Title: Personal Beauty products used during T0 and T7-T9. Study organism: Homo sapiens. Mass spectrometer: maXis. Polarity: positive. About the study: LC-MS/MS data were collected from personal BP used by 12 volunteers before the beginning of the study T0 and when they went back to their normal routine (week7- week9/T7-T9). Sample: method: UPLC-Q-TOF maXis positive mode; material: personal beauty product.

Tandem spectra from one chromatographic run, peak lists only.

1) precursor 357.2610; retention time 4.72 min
1) 357.2618|1000
2) 299.1057|449
3) 228.0751|182
4) 203.0748|205
5) 197.0814|221
6) 191.0497|191
7) 163.0733|211
8) 157.0827|363
9) 137.0636|238
10) 119.0892|208

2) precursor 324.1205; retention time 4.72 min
1) 324.1197|1000
2) 305.1099|285
3) 303.1753|264
4) 297.0623|248
5) 228.8023|252
6) 223.0354|228
7) 198.0930|236
8) 137.0613|285
9) 125.0411|228
10) 97.9864|252

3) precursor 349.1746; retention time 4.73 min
1) 349.1762|1000
2) 317.3036|62
3) 314.1997|74
4) 313.1960|253
5) 255.1576|111
6) 253.1405|72
7) 196.1004|62
8) 185.2039|60
9) 157.1221|70
10) 139.0351|68

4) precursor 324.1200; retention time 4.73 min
1) 324.1204|1000
2) 291.1303|404
3) 280.0908|384
4) 274.0879|384
5) 229.0280|503
6) 225.0858|377
7) 211.0057|377
8) 208.1020|523
9) 206.9936|351
10) 160.1141|464

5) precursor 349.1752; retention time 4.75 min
1) 349.1746|1000
2) 328.1172|46
3) 316.0302|45
4) 313.1997|243
5) 288.1126|43
6) 282.7021|59
7) 255.1561|104
8) 245.0489|43
9) 238.0933|57
10) 176.1353|54

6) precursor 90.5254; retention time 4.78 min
1) 88.0196|1000
2) 79.0203|600

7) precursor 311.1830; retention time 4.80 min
1) 311.1851|1000
2) 251.0886|121
3) 245.9676|129
4) 233.0772|103
5) 224.0936|132
6) 221.1157|125
7) 197.0954|118
8) 173.0539|147
9) 135.0416|121
10) 117.0910|99

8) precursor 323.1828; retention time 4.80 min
1) 323.1816|1000
2) 292.1352|191
3) 265.1406|209
4) 204.0722|250
5) 196.0975|268
6) 170.9966|350
7) 157.0822|232
8) 155.1398|186
9) 135.0555|236
10) 133.0690|182

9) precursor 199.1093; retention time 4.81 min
1) 199.1082|1000
2) 185.0496|112
3) 176.9726|63
4) 171.0721|94
5) 169.0163|60
6) 162.0366|98
7) 159.1144|71
8) 150.0807|75
9) 136.0484|78
10) 97.0010|75

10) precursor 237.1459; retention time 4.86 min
1) 237.1485|1000
2) 226.1309|190
3) 221.1920|419
4) 220.0652|180
5) 219.1292|165
6) 218.0696|162
7) 213.0117|144
8) 194.0761|174
9) 115.0136|278
10) 110.9732|183

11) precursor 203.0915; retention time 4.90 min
1) 188.1156|274
2) 186.9667|295
3) 183.0727|333
4) 157.0476|1000
5) 145.0602|262
6) 134.0110|279
7) 129.0160|321
8) 95.0859|464
9) 81.1149|270
10) 79.0406|249

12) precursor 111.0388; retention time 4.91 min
1) 99.0124|1000
2) 97.0245|234
3) 96.0089|109
4) 90.9484|406
5) 88.0242|531
6) 80.0157|906
7) 79.0158|188
